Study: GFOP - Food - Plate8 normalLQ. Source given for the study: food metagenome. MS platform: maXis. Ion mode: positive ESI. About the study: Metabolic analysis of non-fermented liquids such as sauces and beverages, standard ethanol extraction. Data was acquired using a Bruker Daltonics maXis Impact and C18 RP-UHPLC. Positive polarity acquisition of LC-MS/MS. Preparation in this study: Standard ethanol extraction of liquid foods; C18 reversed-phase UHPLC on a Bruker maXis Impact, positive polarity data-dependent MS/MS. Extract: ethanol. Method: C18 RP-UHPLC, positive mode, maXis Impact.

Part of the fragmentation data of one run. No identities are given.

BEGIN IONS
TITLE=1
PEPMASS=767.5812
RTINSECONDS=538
89.0647 2
133.0915 7
177.1195 3
309.2912 100
310.2945 21
311.2968 2
353.3202 2
END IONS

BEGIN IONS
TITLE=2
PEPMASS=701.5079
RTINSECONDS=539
309.2913 3
310.2947 3
311.2976 2
701.5084 100
END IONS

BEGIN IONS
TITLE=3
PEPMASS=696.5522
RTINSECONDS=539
89.0642 2
133.0916 5
177.1195 2
309.2912 100
310.2946 22
311.2973 2
679.5256 2
696.5524 3
END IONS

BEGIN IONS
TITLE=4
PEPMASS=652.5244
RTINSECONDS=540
133.0915 4
309.2913 100
310.2947 23
311.2971 2
END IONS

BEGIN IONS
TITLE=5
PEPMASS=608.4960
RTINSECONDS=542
133.0914 3
309.2908 100
310.2942 22
311.2968 2
END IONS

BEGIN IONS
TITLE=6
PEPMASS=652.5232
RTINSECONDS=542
133.0913 4
309.2909 100
310.2947 21
311.2989 3
END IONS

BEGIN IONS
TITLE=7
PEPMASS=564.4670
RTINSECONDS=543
309.2900 100
310.2934 23
311.2959 2
END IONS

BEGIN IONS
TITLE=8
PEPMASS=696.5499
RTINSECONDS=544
89.0636 2
133.0909 5
177.1192 2
309.2899 100
310.2935 22
311.2963 2
696.5486 2
END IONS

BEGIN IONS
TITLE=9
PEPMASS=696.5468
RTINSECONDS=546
133.0904 5
177.1182 3
309.2891 100
310.2924 23
311.2950 3
696.5483 2
END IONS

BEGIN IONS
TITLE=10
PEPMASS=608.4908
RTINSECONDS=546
133.0903 2
309.2883 100
310.2916 22
311.2945 2
END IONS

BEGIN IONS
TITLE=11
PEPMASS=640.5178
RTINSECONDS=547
133.0904 3
297.2878 100
298.2911 21
299.2946 2
309.2876 3
310.2924 3
END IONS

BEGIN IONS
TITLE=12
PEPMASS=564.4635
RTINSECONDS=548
309.2880 100
310.2915 23
311.2937 2
END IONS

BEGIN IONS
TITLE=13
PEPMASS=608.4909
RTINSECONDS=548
133.0900 3
309.2880 100
310.2912 22
311.2952 2
END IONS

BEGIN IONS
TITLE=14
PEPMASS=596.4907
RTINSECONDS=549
133.0900 2
297.2877 100
298.2911 22
299.2926 2
END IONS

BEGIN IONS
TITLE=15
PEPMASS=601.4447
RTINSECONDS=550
111.0468 1
133.0893 1
177.1170 1
297.2882 1
298.2922 2
299.2970 1
307.2714 1
309.2887 4
311.3037 19
312.3057 5
313.3110 1
331.1810 1
479.2603 1
598.4246 3
599.4343 2
601.4452 100
END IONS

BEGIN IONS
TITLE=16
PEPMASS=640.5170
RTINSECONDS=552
133.0901 4
297.2873 100
298.2907 22
END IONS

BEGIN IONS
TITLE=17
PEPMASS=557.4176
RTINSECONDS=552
89.0627 3
133.0924 5
261.1447 2
287.1554 1
309.2884 5
311.3033 62
312.3073 14
391.2092 1
554.3996 4
555.3939 3
557.4182 100
END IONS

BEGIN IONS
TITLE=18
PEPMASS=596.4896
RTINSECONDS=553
133.0900 3
297.2874 100
298.2910 20
299.2936 2
311.3022 3
END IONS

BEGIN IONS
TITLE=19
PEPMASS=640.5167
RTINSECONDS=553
89.0612 2
133.0892 4
283.2719 5
295.2731 2
297.2872 100
298.2902 25
299.2950 3
309.2873 5
311.3047 3
337.3197 4
637.4462 2
638.4058 32
638.9107 19
END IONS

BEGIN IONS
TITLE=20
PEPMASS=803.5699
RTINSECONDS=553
133.0909 1
184.0793 1
283.2722 2
309.2881 1
323.3034 5
324.3070 7
325.3097 2
803.5700 100
END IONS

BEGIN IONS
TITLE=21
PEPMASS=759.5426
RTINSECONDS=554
184.0787 66
185.0818 3
283.2704 2
323.3040 4
324.3070 5
325.3112 2
759.5420 100
END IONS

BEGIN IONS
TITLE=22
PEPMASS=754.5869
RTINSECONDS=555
89.0632 3
133.0900 7
177.1174 3
184.0785 22
283.2713 3
323.3033 100
324.3066 24
325.3105 3
737.5585 3
754.5863 6
END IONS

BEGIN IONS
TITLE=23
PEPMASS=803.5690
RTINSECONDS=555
89.0616 1
133.0913 2
146.9867 1
184.0784 5
195.0902 1
283.2678 1
284.0061 2
309.2879 3
310.2886 1
323.3026 6
324.3081 7
325.3109 2
339.3336 1
623.5193 1
661.6344 1
747.5085 1
800.5540 1
800.6182 1
801.5551 2
803.5694 100
END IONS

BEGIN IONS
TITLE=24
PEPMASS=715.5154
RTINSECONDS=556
184.0794 1
283.2705 1
323.3041 3
324.3063 4
325.3104 2
575.5186 4
576.5210 1
577.5312 1
715.5151 100
END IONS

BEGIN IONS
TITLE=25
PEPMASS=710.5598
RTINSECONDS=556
89.0627 2
133.0903 6
177.1174 2
283.2707 3
323.3033 100
324.3070 24
325.3097 3
710.5590 3
END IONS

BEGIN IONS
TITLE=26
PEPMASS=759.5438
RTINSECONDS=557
184.0785 100
185.0820 6
759.5426 25
END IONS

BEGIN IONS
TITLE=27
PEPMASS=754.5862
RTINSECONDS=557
133.0901 5
184.0785 100
185.0807 4
309.2877 39
310.2916 11
323.3031 49
324.3069 11
END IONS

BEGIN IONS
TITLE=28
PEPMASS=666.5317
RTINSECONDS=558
133.0897 4
283.2705 3
323.3033 100
324.3069 24
325.3094 2
END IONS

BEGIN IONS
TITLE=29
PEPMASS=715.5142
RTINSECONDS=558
95.0892 2
133.0901 1
184.0786 4
239.2439 3
263.2450 2
283.2702 4
306.2873 2
309.2867 1
313.2826 1
323.3033 3
324.3083 3
325.3097 2
337.2823 1
575.5186 54
576.5200 18
577.5285 6
712.4822 2
713.4822 1
715.5153 100
END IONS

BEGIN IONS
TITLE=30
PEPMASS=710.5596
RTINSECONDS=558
89.0624 2
133.0908 7
177.1162 3
184.0786 4
283.2725 5
309.2872 84
310.2907 20
311.2914 2
323.3034 100
324.3074 20
325.3106 3
575.5190 13
710.5549 3
END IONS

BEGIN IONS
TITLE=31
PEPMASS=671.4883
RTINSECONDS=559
87.0471 1
281.2567 1
283.2711 10
284.2723 2
309.2867 1
323.3016 2
324.3058 3
325.3072 1
575.5182 1
667.9321 1
668.4492 1
668.4982 1
669.4628 1
671.4879 100
END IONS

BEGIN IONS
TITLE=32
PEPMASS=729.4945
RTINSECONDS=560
125.0036 1
184.0788 40
185.0786 1
309.2880 6
310.2914 5
311.2969 3
312.3033 1
543.5133 1
589.5740 1
667.4989 1
726.5161 1
726.5835 1
727.5167 5
729.4946 100
END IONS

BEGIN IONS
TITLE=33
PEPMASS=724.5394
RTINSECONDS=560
73.0303 3
89.0626 2
133.0915 3
184.0784 8
309.2867 100
310.2917 19
311.3001 8
335.3039 3
542.5057 4
666.4982 4
667.5082 2
724.5392 7
END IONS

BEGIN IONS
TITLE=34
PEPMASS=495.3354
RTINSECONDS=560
95.0874 2
184.0786 2
202.1331 2
311.3022 39
312.3072 9
482.3531 7
483.3627 3
495.3354 100
END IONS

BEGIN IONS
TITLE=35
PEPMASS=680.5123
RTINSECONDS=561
309.2870 100
310.2904 24
311.3003 5
335.3036 2
680.5121 4
END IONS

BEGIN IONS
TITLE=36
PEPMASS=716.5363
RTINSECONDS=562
95.0883 2
109.1047 2
184.0784 4
239.2440 5
263.2443 4
306.2874 4
309.2870 4
313.2818 3
337.2831 3
575.5189 100
576.5227 43
577.5278 12
END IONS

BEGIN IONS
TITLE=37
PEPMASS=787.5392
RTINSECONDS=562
133.0900 2
184.0787 100
185.0813 7
309.2879 7
310.2906 4
311.3028 25
312.3079 5
603.5483 3
784.6028 8
785.6081 4
787.5376 73
END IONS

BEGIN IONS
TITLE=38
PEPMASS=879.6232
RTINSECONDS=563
89.0626 1
133.0900 1
177.1165 1
309.2870 1
311.3029 10
312.3065 9
313.3104 2
875.5922 1
875.6676 1
876.5982 1
876.6753 1
877.6012 1
879.6241 100
END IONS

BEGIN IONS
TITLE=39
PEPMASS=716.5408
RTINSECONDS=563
95.0888 2
123.1206 2
184.0784 4
239.2433 5
263.2442 4
306.2874 5
309.2868 6
313.2823 3
337.2812 3
575.5185 100
576.5211 42
577.5259 8
END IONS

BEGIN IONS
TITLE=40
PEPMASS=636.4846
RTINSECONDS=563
133.0902 2
309.2875 100
310.2906 24
311.3011 9
633.5205 3
636.4845 3
END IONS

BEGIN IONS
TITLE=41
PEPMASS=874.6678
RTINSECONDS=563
89.0633 4
133.0902 11
177.1173 5
309.2879 4
311.3028 100
312.3061 21
313.3104 3
857.6450 3
874.6656 10
END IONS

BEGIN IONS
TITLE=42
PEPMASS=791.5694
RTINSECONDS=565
133.0903 1
184.0788 1
311.3033 5
312.3069 5
313.3094 1
788.5413 1
789.5508 1
791.5699 100
END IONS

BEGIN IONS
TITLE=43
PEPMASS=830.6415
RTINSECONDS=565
89.0626 3
133.0898 9
177.1172 4
309.2880 4
311.3035 100
312.3073 22
313.3100 3
813.6146 2
830.6415 7
END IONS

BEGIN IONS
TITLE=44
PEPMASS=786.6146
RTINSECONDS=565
89.0627 2
133.0900 7
177.1172 3
184.0786 19
311.3033 100
312.3067 22
313.3089 3
769.5876 3
786.6138 8
END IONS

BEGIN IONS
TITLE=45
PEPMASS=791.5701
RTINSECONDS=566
133.0893 1
184.0794 1
311.3034 6
312.3068 6
313.3098 2
788.5416 1
789.5541 1
791.5700 100
END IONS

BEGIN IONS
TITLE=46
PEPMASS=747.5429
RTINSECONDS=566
311.3032 3
312.3069 4
313.3098 1
603.5510 1
604.5536 1
605.5656 1
744.5134 1
745.5222 1
747.5428 100
END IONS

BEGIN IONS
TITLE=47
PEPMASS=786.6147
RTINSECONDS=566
89.0632 3
133.0905 7
177.1174 4
184.0787 100
185.0818 9
309.2885 3
311.3037 95
312.3074 21
313.3100 2
769.5880 2
783.5912 6
784.6021 6
786.6141 8
END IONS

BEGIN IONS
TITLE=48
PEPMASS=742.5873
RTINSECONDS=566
89.0631 2
133.0899 6
177.1171 3
311.3033 100
312.3067 22
313.3092 3
601.5349 3
603.5501 2
725.5607 3
742.5872 5
END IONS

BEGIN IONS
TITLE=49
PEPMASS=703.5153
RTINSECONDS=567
184.0786 5
311.3033 3
312.3066 3
313.3096 2
700.4872 1
701.4969 1
703.5156 100
END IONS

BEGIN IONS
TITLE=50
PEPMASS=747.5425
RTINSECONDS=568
184.0786 1
311.3037 3
312.3063 4
313.3093 2
603.5504 5
604.5528 2
605.5663 5
606.5693 2
744.5149 2
745.5227 2
747.5427 100
END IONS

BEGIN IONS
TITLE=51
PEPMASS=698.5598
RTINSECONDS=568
133.0898 5
177.1173 2
311.3035 100
312.3068 23
313.3102 2
698.5598 3
END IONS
